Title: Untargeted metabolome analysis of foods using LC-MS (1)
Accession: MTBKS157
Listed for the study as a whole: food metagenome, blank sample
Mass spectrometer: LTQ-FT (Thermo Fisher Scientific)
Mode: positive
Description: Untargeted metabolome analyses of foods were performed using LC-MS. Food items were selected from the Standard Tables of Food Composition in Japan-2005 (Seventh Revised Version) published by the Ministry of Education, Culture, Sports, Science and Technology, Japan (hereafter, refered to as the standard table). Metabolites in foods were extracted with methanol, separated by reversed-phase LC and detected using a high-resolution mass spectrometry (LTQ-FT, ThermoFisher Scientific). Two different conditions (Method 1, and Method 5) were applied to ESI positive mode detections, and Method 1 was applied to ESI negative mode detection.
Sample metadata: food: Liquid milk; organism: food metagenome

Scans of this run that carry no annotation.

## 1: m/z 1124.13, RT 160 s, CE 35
340.561: 100%

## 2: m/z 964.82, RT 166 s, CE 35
480.982: 38%, 843.291: 100%

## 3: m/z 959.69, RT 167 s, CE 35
699.394: 100%

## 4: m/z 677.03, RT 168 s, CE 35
199.411: 100%

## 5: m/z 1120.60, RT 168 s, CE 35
329.659: 45%, 534.439: 100%, 878.684: 18%

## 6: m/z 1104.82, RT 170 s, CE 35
1082.378: 100%

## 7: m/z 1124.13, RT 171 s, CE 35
999.458: 100%

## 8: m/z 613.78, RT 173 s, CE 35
603.724: 100%

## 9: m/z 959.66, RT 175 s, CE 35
942.134: 37%, 952.841: 100%

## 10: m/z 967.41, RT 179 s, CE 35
359.957: 100%

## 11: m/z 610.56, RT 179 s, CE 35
219.228: 100%

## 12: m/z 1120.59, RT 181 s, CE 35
959.604: 100%, 1085.549: 46%
